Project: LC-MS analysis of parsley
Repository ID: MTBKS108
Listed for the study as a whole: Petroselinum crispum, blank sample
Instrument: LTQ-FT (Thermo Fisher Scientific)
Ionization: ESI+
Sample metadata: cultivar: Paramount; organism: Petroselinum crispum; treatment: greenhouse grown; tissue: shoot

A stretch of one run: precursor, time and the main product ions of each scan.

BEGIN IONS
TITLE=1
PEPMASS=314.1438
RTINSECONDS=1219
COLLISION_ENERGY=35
99.016 11
116.994 100
260.927 3
276.326 3
277.346 5
278.257 12
278.878 39
296.137 12
296.923 14
END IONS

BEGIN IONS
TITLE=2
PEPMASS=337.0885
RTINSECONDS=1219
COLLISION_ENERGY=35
174.193 38
175.166 38
216.804 20
241.197 22
276.114 21
276.991 25
290.935 100
295.160 32
301.034 24
302.183 97
308.861 40
316.054 35
319.239 88
320.148 48
END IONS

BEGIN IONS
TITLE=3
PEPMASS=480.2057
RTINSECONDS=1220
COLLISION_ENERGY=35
136.045 2
146.990 3
165.024 16
182.103 100
END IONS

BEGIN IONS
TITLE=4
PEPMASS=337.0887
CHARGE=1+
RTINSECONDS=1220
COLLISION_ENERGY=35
155.899 17
174.078 67
175.081 19
216.948 15
233.043 11
245.167 13
261.945 24
283.257 11
290.987 35
291.948 19
301.014 27
302.083 100
309.211 81
318.986 78
END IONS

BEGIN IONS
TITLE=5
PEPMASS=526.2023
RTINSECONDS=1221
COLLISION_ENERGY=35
182.054 100
183.192 43
184.045 49
352.093 79
363.113 36
364.086 41
365.404 21
392.086 9
397.182 24
412.090 28
421.930 19
427.969 20
482.039 34
507.958 83
END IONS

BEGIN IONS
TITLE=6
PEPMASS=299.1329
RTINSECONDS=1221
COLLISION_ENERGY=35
100.952 6
118.967 9
129.918 3
136.935 77
175.215 4
196.155 4
203.031 3
254.199 3
262.828 6
269.089 3
271.096 4
281.089 100
283.069 81
297.073 21
END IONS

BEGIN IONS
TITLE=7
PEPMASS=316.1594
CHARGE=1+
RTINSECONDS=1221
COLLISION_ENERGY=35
136.997 31
137.986 13
166.110 4
236.136 8
257.954 4
271.125 18
272.063 4
274.190 8
280.068 14
280.782 10
281.972 10
299.261 100
300.035 14
307.862 6
END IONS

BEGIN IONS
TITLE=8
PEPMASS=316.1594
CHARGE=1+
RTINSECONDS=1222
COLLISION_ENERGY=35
119.048 4
136.954 73
298.731 100
END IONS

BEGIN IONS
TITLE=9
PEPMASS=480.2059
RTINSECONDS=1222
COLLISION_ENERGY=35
135.945 2
146.998 5
164.991 19
182.007 100
END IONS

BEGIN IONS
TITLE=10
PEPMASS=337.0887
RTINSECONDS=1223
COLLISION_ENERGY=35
173.973 100
175.120 18
203.189 13
265.184 17
271.971 16
276.991 20
278.087 11
291.041 44
302.229 38
306.881 20
309.199 29
318.846 86
319.863 12
327.276 14
END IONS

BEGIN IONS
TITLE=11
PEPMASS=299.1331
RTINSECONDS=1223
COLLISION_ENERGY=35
100.994 14
118.916 13
136.987 93
227.010 5
239.122 4
245.022 3
253.112 10
255.156 6
258.093 6
270.926 4
281.150 100
282.093 10
283.088 75
297.128 21
END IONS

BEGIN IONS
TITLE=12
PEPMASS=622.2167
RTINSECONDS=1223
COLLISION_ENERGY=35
211.055 9
228.920 5
255.040 25
264.909 16
305.029 6
322.876 100
396.810 16
404.663 14
418.406 5
419.013 6
453.881 29
454.681 75
586.119 27
586.814 19
END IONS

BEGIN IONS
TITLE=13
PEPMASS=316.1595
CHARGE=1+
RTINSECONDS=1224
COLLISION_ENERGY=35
118.948 5
136.987 73
296.322 2
298.093 17
298.835 100
END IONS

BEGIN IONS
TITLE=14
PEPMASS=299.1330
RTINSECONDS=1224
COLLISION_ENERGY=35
101.030 12
118.959 19
136.997 73
211.259 5
221.267 5
239.033 5
253.210 7
253.991 8
254.914 5
263.183 4
271.264 7
281.038 69
283.043 100
297.047 34
END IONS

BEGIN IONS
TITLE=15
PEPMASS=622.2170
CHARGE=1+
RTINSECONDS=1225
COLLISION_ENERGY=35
211.047 9
229.098 15
255.006 19
264.972 30
272.281 9
286.863 7
322.839 100
396.307 7
396.973 17
453.926 24
454.715 46
550.617 9
586.062 30
586.803 38
END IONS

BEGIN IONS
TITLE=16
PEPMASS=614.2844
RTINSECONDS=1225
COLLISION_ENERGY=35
199.805 32
334.007 19
348.302 38
352.965 32
354.195 26
434.195 20
452.121 36
466.227 17
482.426 40
523.751 70
552.133 25
559.968 35
595.968 100
598.115 20
END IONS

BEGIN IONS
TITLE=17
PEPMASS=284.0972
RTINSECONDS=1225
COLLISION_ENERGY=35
95.018 3
104.963 15
108.933 3
120.952 2
126.889 3
135.100 5
149.136 4
152.131 3
230.909 16
247.262 7
248.236 18
248.899 100
266.091 21
269.973 3
END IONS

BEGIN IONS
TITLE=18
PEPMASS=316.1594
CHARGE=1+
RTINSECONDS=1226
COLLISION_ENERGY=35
118.956 3
136.955 61
154.075 3
297.911 27
298.765 100
END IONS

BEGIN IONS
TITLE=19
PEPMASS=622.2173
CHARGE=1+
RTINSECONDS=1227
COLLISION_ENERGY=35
211.003 10
228.950 7
255.137 18
265.223 17
305.203 7
322.805 100
396.857 23
418.846 16
436.730 17
454.024 19
454.678 77
585.970 21
586.575 33
587.196 6
END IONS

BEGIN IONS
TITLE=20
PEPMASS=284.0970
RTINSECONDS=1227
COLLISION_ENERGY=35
104.932 11
135.063 2
230.871 15
247.275 5
248.782 100
266.055 12
END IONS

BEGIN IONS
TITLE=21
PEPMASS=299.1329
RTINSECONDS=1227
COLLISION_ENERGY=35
100.906 16
123.033 16
136.065 18
136.888 100
156.012 16
167.179 15
194.922 14
237.138 13
252.973 16
263.077 24
271.052 22
281.026 83
283.166 53
296.926 44
END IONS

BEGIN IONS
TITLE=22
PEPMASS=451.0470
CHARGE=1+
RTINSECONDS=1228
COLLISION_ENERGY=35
136.047 8
165.037 13
182.042 100
182.994 9
245.004 20
300.958 6
317.222 4
318.207 16
353.059 35
360.995 11
391.035 75
415.034 4
418.829 4
433.107 50
END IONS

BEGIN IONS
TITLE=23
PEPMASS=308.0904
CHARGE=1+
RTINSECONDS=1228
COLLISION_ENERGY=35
143.922 2
161.973 25
178.975 100
232.995 16
290.078 6
END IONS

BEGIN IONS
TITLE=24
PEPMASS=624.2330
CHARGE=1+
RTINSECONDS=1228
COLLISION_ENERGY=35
182.139 6
264.748 4
284.955 17
324.901 7
342.822 4
344.069 4
362.134 14
437.281 5
455.230 6
456.443 6
474.815 44
588.785 17
606.256 51
606.900 100
END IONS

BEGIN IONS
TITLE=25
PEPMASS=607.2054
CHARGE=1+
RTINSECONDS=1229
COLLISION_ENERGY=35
230.911 11
251.044 9
264.819 7
271.164 12
284.931 78
322.787 33
325.039 60
339.145 9
353.083 7
436.896 13
457.190 24
473.127 16
474.773 100
588.795 12
END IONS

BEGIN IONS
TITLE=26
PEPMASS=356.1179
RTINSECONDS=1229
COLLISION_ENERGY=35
176.963 100
209.077 3
217.139 3
227.022 34
250.032 4
267.165 3
281.143 9
289.336 3
296.829 4
309.887 5
314.166 6
332.258 7
333.323 3
347.365 5
END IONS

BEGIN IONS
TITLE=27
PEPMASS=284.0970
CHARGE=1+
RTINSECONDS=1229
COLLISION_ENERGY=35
94.921 8
104.882 17
135.073 7
135.986 9
149.168 7
151.143 7
163.042 3
230.215 6
230.980 21
238.108 6
247.187 15
248.974 100
265.887 35
270.093 7
END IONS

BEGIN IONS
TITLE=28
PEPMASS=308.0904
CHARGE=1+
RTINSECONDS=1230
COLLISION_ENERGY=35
143.946 3
161.928 25
178.993 100
233.057 17
290.041 6
END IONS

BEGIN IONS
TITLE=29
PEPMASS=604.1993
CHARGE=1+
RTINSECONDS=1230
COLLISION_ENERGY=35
259.719 11
262.984 100
308.065 62
325.767 10
344.164 22
345.017 13
385.314 11
438.306 19
444.057 26
471.732 12
474.104 20
586.048 21
588.253 11
589.216 20
END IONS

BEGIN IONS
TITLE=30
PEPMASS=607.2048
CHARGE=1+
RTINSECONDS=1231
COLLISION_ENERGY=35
260.010 41
262.229 38
262.893 42
284.688 99
325.180 100
343.110 90
353.054 64
372.197 45
427.024 60
445.086 37
474.762 64
517.144 34
562.357 52
589.436 38
END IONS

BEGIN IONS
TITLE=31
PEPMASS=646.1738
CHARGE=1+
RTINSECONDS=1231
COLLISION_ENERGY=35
323.214 100
339.045 41
347.734 25
358.276 18
402.207 29
424.834 25
455.171 100
456.304 31
479.026 46
494.118 80
496.288 35
514.165 23
516.199 56
627.179 23
END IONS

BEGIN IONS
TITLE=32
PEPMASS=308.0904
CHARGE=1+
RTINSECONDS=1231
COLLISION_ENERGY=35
144.055 2
144.995 2
161.906 26
162.971 27
179.012 89
179.943 100
232.999 6
234.130 24
273.139 2
291.094 12
292.045 2
END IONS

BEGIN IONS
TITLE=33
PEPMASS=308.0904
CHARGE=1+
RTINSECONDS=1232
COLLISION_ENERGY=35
143.999 2
161.929 25
178.942 100
233.059 15
290.113 5
END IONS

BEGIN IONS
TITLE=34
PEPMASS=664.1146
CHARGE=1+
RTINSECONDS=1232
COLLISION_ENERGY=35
232.080 6
428.172 3
524.111 92
542.046 100
END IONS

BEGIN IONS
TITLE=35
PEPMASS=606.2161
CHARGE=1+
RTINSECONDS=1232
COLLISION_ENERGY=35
263.105 50
268.156 14
308.171 100
344.210 23
353.062 14
354.156 11
370.356 11
385.476 9
405.174 10
472.324 14
474.049 8
541.011 12
552.186 10
588.102 28
END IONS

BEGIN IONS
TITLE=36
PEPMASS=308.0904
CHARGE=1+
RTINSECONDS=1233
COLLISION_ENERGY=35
161.977 24
163.028 23
178.993 83
180.008 100
233.000 5
234.080 24
291.065 8
END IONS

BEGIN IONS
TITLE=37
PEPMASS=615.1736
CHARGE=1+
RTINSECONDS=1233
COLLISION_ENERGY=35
178.971 4
308.098 100
353.131 3
383.245 2
432.175 4
478.241 7
481.055 4
499.180 5
527.007 4
597.228 37
END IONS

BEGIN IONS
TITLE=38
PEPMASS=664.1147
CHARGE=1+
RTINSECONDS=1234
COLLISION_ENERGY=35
232.132 5
428.089 3
524.075 95
541.982 100
END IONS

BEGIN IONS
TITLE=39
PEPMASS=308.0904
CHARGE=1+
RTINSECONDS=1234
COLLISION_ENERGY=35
143.888 3
161.928 24
162.992 24
170.091 3
179.007 88
179.943 100
187.963 5
233.115 8
234.000 22
273.147 3
291.118 12
292.170 3
END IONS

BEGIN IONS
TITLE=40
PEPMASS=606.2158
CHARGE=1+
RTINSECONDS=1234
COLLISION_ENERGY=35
262.870 51
308.260 77
338.984 33
353.077 100
366.208 34
414.099 47
431.973 42
444.054 34
456.055 38
460.381 52
485.525 31
572.052 32
588.106 34
588.732 44
END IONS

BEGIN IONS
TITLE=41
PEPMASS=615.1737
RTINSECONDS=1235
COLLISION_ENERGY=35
290.982 7
308.126 100
317.050 7
353.218 8
362.951 5
383.075 4
393.849 7
422.822 4
439.032 5
453.145 7
478.128 12
548.825 8
554.992 4
597.332 56
END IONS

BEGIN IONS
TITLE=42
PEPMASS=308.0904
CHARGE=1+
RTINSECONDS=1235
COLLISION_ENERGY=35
145.935 3
161.978 6
162.911 5
163.902 24
178.996 21
180.056 17
180.989 100
188.124 2
233.009 2
234.203 4
235.003 19
292.085 10
END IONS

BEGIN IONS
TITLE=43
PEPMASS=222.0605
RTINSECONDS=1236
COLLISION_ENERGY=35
112.888 9
142.985 2
168.991 10
186.801 100
204.058 16
204.953 13
END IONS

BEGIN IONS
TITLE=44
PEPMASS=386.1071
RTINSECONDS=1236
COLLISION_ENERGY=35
135.960 5
150.059 6
164.965 16
182.019 100
END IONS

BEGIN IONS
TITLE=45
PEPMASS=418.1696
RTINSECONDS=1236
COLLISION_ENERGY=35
136.063 7
147.051 2
165.025 16
182.003 100
286.181 7
356.257 4
374.229 6
399.995 7
400.740 3
END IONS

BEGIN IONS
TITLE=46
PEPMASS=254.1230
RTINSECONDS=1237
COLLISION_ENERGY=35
108.999 16
142.064 6
153.069 100
162.921 5
176.051 5
179.043 5
194.185 6
208.133 30
210.128 33
218.191 7
218.954 19
226.193 7
236.022 88
237.002 54
END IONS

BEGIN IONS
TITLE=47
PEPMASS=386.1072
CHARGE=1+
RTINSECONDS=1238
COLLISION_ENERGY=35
136.006 7
146.975 2
165.044 13
181.970 100
END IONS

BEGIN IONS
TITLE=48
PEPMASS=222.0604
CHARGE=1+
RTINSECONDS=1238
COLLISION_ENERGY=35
112.873 9
169.027 9
186.147 13
186.897 100
204.011 12
204.904 13
END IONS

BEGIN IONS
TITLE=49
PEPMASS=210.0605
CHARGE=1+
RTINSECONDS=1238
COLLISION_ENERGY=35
174.910 5
192.854 100
END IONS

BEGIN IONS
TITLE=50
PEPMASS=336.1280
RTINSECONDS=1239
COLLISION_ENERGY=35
132.009 100
318.253 3
END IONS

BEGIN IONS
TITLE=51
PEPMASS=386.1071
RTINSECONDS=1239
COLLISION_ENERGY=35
136.007 6
147.030 2
165.008 14
181.973 100
END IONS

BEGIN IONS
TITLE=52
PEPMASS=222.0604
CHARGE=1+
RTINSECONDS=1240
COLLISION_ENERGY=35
112.879 57
130.071 2
142.813 5
152.062 3
169.014 56
176.012 2
184.809 4
203.860 62
204.833 100
END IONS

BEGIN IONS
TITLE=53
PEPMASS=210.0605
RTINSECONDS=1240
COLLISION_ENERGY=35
174.892 6
192.855 100
END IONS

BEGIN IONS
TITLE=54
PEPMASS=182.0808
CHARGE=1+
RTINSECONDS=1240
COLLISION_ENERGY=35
135.967 25
164.959 100
END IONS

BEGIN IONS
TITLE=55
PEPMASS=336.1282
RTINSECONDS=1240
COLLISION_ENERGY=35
132.029 100
END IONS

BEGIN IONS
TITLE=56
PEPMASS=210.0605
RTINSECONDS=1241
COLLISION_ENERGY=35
174.850 6
192.862 100
END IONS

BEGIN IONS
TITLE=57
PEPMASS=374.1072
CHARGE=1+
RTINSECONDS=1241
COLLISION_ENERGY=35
122.995 3
165.125 10
182.008 100
212.097 31
225.049 4
226.220 4
245.065 3
258.154 13
297.146 4
299.041 4
328.060 7
339.105 4
344.217 4
355.976 22
END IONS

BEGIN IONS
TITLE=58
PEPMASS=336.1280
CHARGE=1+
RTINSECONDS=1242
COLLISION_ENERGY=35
131.984 100
END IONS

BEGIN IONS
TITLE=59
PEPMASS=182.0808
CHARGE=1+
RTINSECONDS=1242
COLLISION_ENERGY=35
136.008 23
164.955 100
END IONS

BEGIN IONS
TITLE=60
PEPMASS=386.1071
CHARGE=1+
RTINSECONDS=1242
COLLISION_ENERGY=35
136.015 6
137.023 5
147.024 2
165.063 11
166.020 16
181.997 74
183.072 100
351.131 3
368.975 5
END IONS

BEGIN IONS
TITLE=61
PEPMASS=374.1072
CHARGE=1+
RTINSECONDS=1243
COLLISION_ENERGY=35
135.945 4
146.960 2
165.046 15
182.043 100
212.156 12
225.200 5
258.182 5
328.190 2
338.836 2
356.102 5
357.025 4
END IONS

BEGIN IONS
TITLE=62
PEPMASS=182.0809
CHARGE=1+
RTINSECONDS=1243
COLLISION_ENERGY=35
135.985 24
164.989 100
END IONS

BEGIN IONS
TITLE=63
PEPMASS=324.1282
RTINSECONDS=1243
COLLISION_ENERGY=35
131.998 11
212.058 4
268.148 100
END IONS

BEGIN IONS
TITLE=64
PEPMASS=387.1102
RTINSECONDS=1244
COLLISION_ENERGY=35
136.038 4
137.119 4
165.092 12
166.115 9
182.079 100
183.102 97
369.266 6
END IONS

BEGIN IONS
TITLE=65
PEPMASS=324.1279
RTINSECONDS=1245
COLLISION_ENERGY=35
132.075 15
212.085 3
268.163 100
END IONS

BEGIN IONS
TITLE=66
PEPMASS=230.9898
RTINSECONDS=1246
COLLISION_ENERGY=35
111.054 24
126.955 16
140.109 13
141.948 11
143.136 18
147.110 16
169.125 11
170.894 15
184.061 14
185.099 51
203.115 23
212.096 99
213.107 100
214.125 39
END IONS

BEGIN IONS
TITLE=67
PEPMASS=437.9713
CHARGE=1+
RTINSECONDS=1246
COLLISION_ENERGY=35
393.957 100
420.001 4
END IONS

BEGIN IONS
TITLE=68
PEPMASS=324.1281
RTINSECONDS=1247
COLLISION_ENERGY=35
132.068 13
212.104 3
268.146 100
END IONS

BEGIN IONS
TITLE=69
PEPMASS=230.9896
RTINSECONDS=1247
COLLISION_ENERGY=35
111.036 31
114.061 10
140.126 18
143.042 19
147.123 9
159.030 14
170.217 19
171.108 18
183.999 52
184.982 33
194.024 11
212.073 49
213.028 100
213.959 12
END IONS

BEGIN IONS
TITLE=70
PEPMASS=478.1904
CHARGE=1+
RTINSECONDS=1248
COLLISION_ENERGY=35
136.038 2
147.033 4
164.963 17
182.016 100
460.191 9
END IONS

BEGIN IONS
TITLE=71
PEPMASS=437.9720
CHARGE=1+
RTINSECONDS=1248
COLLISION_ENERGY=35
393.938 100
420.035 4
END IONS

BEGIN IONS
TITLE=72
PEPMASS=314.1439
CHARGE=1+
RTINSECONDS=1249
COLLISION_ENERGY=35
116.950 7
134.925 100
212.041 6
217.943 20
277.997 4
278.790 26
299.995 2
END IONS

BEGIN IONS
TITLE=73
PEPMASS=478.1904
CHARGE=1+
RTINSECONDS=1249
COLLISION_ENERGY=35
147.010 3
165.010 18
181.976 100
460.037 7
END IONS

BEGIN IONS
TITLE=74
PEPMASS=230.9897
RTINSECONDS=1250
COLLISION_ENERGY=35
110.966 24
113.020 13
113.966 19
143.047 20
146.875 15
159.010 19
168.019 14
171.063 17
184.068 67
185.152 48
202.040 17
212.009 100
213.007 89
214.164 28
END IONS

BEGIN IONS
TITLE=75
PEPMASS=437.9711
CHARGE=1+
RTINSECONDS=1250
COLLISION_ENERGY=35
394.002 100
419.974 5
END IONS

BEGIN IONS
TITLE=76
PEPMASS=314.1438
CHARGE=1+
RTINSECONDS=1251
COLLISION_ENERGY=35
116.944 4
134.902 75
211.953 4
218.044 7
278.106 4
278.843 16
295.310 7
295.944 12
296.699 100
END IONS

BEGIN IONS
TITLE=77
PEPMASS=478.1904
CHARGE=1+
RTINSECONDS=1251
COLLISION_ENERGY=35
135.952 3
147.050 3
164.955 18
182.032 100
460.024 5
END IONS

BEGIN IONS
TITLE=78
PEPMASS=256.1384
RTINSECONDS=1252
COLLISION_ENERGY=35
96.940 15
99.041 13
111.022 2
113.930 27
126.057 2
154.989 100
210.052 4
212.159 6
228.160 3
238.117 2
238.962 9
END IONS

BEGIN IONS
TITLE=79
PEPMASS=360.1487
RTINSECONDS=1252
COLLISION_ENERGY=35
182.015 19
198.062 16
222.994 12
259.139 6
264.270 5
270.032 40
294.246 13
300.970 7
306.351 18
315.314 5
319.004 5
325.191 31
341.208 22
342.669 100
END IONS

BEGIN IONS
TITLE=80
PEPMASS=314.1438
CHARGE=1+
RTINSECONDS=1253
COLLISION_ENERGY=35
117.017 4
132.054 2
134.905 69
218.067 6
278.880 17
295.242 7
295.845 6
296.758 100
END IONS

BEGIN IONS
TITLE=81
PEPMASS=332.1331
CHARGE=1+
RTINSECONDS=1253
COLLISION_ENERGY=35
107.976 2
152.003 7
170.119 9
314.163 100
END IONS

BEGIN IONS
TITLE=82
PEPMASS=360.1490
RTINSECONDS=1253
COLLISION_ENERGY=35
163.074 9
197.898 23
270.174 100
277.044 10
279.873 11
288.857 23
306.129 9
307.040 9
314.000 23
324.249 36
324.937 43
339.193 8
341.954 40
342.916 82
END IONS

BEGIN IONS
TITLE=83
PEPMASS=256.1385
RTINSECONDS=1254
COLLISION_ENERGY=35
86.046 2
96.960 11
98.961 13
111.115 2
113.973 26
130.068 3
154.980 100
210.074 4
212.175 5
228.022 3
238.170 3
239.100 7
END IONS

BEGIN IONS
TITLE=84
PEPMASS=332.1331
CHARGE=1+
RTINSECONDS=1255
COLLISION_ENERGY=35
108.083 3
151.958 6
169.991 8
314.144 100
END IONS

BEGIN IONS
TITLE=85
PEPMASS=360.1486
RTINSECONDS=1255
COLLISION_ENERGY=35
182.018 8
196.129 5
197.249 9
198.208 26
213.212 20
259.165 13
268.109 6
270.147 36
279.831 9
297.243 10
306.760 7
324.706 100
342.242 27
342.919 18
END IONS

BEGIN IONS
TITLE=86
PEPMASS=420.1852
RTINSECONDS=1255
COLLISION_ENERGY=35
136.038 6
165.077 13
181.969 100
225.994 3
401.833 3
END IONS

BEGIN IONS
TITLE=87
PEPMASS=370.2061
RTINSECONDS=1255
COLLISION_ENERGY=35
131.995 100
133.141 2
134.127 2
229.980 2
238.733 2
248.990 7
324.215 3
352.261 11
356.042 5
END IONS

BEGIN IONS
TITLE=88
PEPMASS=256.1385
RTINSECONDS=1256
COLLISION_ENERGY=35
97.009 12
98.966 12
113.980 24
124.048 3
130.082 2
155.032 100
210.070 2
212.186 5
228.073 4
238.297 6
239.060 10
END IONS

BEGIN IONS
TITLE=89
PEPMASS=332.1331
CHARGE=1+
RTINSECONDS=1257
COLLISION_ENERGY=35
108.059 3
152.042 6
170.068 7
314.160 100
END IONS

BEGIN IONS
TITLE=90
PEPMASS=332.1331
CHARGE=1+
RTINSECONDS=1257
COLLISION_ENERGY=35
152.019 3
152.960 3
170.032 3
171.071 5
315.036 100
END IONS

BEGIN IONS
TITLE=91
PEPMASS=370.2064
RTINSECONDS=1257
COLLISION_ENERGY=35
131.972 100
208.059 4
249.189 3
327.799 3
350.414 4
353.285 3
END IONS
